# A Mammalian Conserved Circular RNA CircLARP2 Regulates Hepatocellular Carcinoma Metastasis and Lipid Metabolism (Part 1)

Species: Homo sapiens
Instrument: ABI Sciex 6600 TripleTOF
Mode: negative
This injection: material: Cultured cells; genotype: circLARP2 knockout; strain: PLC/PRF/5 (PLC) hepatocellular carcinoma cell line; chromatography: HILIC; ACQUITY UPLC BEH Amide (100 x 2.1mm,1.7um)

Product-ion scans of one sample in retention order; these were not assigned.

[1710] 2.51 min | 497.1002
s [over 50%]: 192.0445 | m [15 to 50%]: 174.0506	289.1014	339.1433 | w [up to 15%]: 74.0072	162.8276	292.9872	333.0844	355.0668	355.9808	377.0445	415.0900	437.4232	459.1875

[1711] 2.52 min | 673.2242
s [over 50%]: 192.0465	253.2198	391.2241 | m [15 to 50%]: 78.9626	201.0166	227.1963	254.2135	281.2451	287.1409	311.0928	355.0721	365.1269	391.2158	403.0095	409.2193	417.2456	497.4084	498.2674

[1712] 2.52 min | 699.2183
s [over 50%]: 287.1432	365.1161	673.4770 | m [15 to 50%]: 74.0048	192.0504	227.1920	227.2048	253.2130	254.2157	255.2271	279.2316	280.2327	281.2474	287.1266	289.0919	291.0998	417.2284	435.2423	617.4223	617.4712	673.4186	673.5317

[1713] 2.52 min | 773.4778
s [over 50%]: 773.4745 | m [15 to 50%]: 327.2250	463.3007	688.4886	699.5157 | w [up to 15%]: 61.9850	253.2153	277.0194	281.2427	282.2475	283.2351	283.2516	283.2658	287.1432	295.2138	328.2298	338.1995	365.1215	417.2370	418.0669	672.4782	689.1561	689.1893	691.1642	699.4786	699.5381	700.5121	715.5159

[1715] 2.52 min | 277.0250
s [over 50%]: 74.0096

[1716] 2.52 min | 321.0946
s [over 50%]: 46.9983	61.9839	93.0396	116.9229	116.9654	117.0308	157.1229

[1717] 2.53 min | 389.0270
s [over 50%]: 59.0125 | m [15 to 50%]: 59.0190	115.9011	116.9092	164.0761	229.1341	271.0717

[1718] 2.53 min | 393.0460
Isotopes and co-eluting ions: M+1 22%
s [over 50%]: 74.0072	192.0445 | m [15 to 50%]: 171.0567	194.0437 | w [up to 15%]: 59.0147	61.9872	71.9903	76.0005	158.0578	194.0535	195.1452	252.0138

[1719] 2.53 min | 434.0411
s [over 50%]: 192.0504 | m [15 to 50%]: 74.0048 | w [up to 15%]: 61.9872	169.0430	171.0549	194.0339	289.0966	391.0296

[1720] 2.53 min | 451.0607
s [over 50%]: 192.0504 | m [15 to 50%]: 61.9861	74.0084	94.9810	96.9660	117.9492	134.8723	149.0550	171.0604	174.0580	250.0035	288.1299	375.0200	381.2690

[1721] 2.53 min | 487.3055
s [over 50%]: 192.0445 | m [15 to 50%]: 92.9285	174.0524	289.0942	371.2987	451.2520	451.3027	487.3004

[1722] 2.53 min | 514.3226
s [over 50%]: 61.9883 | m [15 to 50%]: 74.0036	155.0462	192.0406	470.2526

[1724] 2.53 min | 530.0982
s [over 50%]: 174.0524	192.0504	486.1008 | m [15 to 50%]: 127.8687	171.0567	193.0448	196.0473	255.2227	305.2394	355.0562	457.0582	457.0822	480.3248	530.0939

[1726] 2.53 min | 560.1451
s [over 50%]: 192.0484 | m [15 to 50%]: 226.0540	289.1038 | w [up to 15%]: 146.9643	171.0512	174.0469	179.0372	204.0602	419.0961	535.1300

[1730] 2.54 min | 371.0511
s [over 50%]: 74.0048 | m [15 to 50%]: 71.9904	192.0525 | w [up to 15%]: 59.0104	76.0042	117.0339	128.0103	174.0470	255.1129

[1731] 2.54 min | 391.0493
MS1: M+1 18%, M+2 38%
s [over 50%]: 192.0466 | m [15 to 50%]: 74.0061 | w [up to 15%]: 59.0136	61.9840	71.9868	117.0339	158.0527	158.0650	171.0606	193.0527	193.0742	250.0060	289.0993

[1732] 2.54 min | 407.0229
s [over 50%]: 192.0486 | m [15 to 50%]: 74.0048 | w [up to 15%]: 59.0093	61.9862	171.0532	171.0606	224.0412	250.0104

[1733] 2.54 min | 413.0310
s [over 50%]: 174.0563 | m [15 to 50%]: 59.0126	192.0505 | w [up to 15%]: 41.9978	61.9851	232.0083	281.0451	312.0753

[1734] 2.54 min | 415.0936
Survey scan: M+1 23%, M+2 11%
s [over 50%]: 192.0486 | m [15 to 50%]: 74.0085 | w [up to 15%]: 59.0158	71.9928	117.0355	158.0615	171.0587	174.0470	193.0527	255.1062	289.0969	289.1136	311.0658	337.2831

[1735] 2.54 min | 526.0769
s [over 50%]: 192.0466 | w [up to 15%]: 74.0097	171.0624	174.0489	193.0449	289.0898	289.1041	329.2390	337.2882	385.0237

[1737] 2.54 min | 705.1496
s [over 50%]: 192.0525 | m [15 to 50%]: 74.0073	289.0969	333.0873	564.1003 | w [up to 15%]: 171.0587	255.2296	335.1189	410.1298	667.0424	705.1543

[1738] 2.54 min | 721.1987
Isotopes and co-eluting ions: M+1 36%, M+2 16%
s [over 50%]: 192.0505	721.1996 | m [15 to 50%]: 287.1388	289.1065	355.0804	365.1165	387.0916	389.0513 | w [up to 15%]: 74.0085	459.0164	564.0936	580.1180	647.1782	647.4427

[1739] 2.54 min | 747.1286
s [over 50%]: 289.0993	391.0550	689.1714	721.2109 | m [15 to 50%]: 192.0466	327.2253	389.0541	689.1973	721.1920 | w [up to 15%]: 250.0060	253.2133	271.2293	283.2424	287.1316	287.1435	355.0671	375.0176	387.0860	389.0680	639.0822	643.2236	673.4922	687.5530	729.4720

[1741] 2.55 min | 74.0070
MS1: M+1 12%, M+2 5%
s [over 50%]: 42.0024

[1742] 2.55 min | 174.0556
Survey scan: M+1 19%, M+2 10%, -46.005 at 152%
s [over 50%]: 61.9884 | m [15 to 50%]: 41.9996	114.9350

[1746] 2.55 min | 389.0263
s [over 50%]: 59.0126	174.0563 | m [15 to 50%]: 116.9154	128.0071	141.0145	229.1301	255.1084

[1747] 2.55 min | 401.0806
s [over 50%]: 74.0061	149.0603	192.0505 | m [15 to 50%]: 59.0115	61.9873	169.0907	192.0622	257.1053	287.1435	355.0195

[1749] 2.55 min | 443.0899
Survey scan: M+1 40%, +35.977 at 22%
s [over 50%]: 192.0486 | w [up to 15%]: 61.9884	74.0073	158.0544	171.0587	171.0698	174.0507	193.0391	277.0244	289.0873	289.1041	397.0043	397.0239	418.0558

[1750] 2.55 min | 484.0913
s [over 50%]: 128.0103	192.0505 | w [up to 15%]: 41.9987	74.0085	85.0049	171.0569	256.2363	289.0873	343.0388	397.0183

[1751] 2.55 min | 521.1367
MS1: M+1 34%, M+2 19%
s [over 50%]: 192.0486 | m [15 to 50%]: 74.0061	128.0071	165.0551	171.0606	174.0582	193.0527 | w [up to 15%]: 61.9862	281.2430	289.0802	289.1089	380.0795	380.0987	436.2811	477.2383

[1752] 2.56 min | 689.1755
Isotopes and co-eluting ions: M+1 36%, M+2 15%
s [over 50%]: 192.0486	548.1292	689.1714 | m [15 to 50%]: 289.1041 | w [up to 15%]: 74.0061	169.1144	171.0569	174.0507	193.0488	199.1306	253.2200	254.2115	254.2272	255.2274	256.2251	256.2476	281.2359	290.1060	311.0831	333.0822	355.0671	380.0987	407.0651	407.0878	430.0841	549.1198	549.1396	645.1815

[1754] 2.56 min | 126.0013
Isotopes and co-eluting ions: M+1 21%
s [over 50%]: 56.9847

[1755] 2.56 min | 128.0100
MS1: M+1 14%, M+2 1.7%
s [over 50%]: 41.9978 | w [up to 15%]: 79.9558	79.9634

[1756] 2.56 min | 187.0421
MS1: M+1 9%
s [over 50%]: 115.0209 | w [up to 15%]: 42.9999	71.0078	114.0224	143.0457	187.0382

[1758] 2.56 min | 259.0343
s [over 50%]: 74.0060 | m [15 to 50%]: 71.9939	117.0308	174.0525 | w [up to 15%]: 93.0301	94.9810

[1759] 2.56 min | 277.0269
s [over 50%]: 74.0072	165.0550

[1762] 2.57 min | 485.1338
s [over 50%]: 74.0048	192.0485 | m [15 to 50%]: 171.0550 | w [up to 15%]: 71.9916	102.0537	117.0247	128.0102	129.0026	129.0170	158.0579	193.0526	193.0643	194.0398	307.1155	344.1117

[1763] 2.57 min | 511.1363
s [over 50%]: 192.0465 | m [15 to 50%]: 74.0060 | w [up to 15%]: 129.0074	171.0641	193.0390	282.2546	283.2635	289.0991	451.3058	451.3268

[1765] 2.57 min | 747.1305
s [over 50%]: 192.0426	391.0492 | m [15 to 50%]: 192.0602	289.0991	328.2350	673.5246	689.1637 | w [up to 15%]: 74.0084	146.9678	283.2564	436.2721	441.0543	548.1223	667.0419	747.1295

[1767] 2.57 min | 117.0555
s [over 50%]: 99.9285 | w [up to 15%]: 41.0003

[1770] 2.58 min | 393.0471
s [over 50%]: 74.0084	192.0446 | m [15 to 50%]: 76.0042	194.0379 | w [up to 15%]: 59.0125	110.0264	111.0221	128.0023	149.0276	153.0285	171.0586	200.0576	252.0049	289.1183	290.1058

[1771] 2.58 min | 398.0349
s [over 50%]: 352.0338 | m [15 to 50%]: 192.0485 | w [up to 15%]: 61.9884	74.0036	79.9621	128.0134	194.0281	352.0022	353.0232	353.0416

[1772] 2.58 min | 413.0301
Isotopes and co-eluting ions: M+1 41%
s [over 50%]: 59.0136	61.9895	352.0338 | m [15 to 50%]: 87.0038	126.0071	174.0469	234.0717	281.0472	352.0154

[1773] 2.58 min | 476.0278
s [over 50%]: 119.9460	192.0504 | m [15 to 50%]: 61.9851	174.0562	174.0636	193.0448	243.0651	250.0058	277.0125	279.2152	289.0872	391.0658	418.0555

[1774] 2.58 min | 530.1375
s [over 50%]: 174.0525	192.0504	486.0854	486.1040 | m [15 to 50%]: 175.0550	193.0429	214.0306	255.2362	328.0975	371.0930	389.0899	457.0644	480.2972	486.0576	530.1394

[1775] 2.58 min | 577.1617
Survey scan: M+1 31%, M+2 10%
s [over 50%]: 192.0485 | w [up to 15%]: 74.0060	171.0586	193.0487	289.0991	333.0871

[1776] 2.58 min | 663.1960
s [over 50%]: 192.0465 | w [up to 15%]: 71.9892	74.0072	158.0526	171.0586	193.0487	243.0607	289.1063	333.0871	389.0566

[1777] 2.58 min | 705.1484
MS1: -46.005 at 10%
s [over 50%]: 192.0485 | w [up to 15%]: 171.0568	192.9863	193.0448	289.1039	333.0794	333.1025	564.0900	663.1826	663.4178	663.4612

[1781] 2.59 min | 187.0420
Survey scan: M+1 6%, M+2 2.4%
s [over 50%]: 115.0209 | m [15 to 50%]: 43.0008 | w [up to 15%]: 61.9862	71.0137	92.0219	107.0359	134.0446	143.0524	187.0421

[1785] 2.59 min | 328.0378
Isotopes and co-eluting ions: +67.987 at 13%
s [over 50%]: 126.9742 | m [15 to 50%]: 61.9884	82.0322	110.0205	111.0162	152.0324	153.0268	200.0576

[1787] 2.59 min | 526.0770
s [over 50%]: 174.0562	192.0543 | m [15 to 50%]: 74.0036	215.0000	243.0520	329.2465
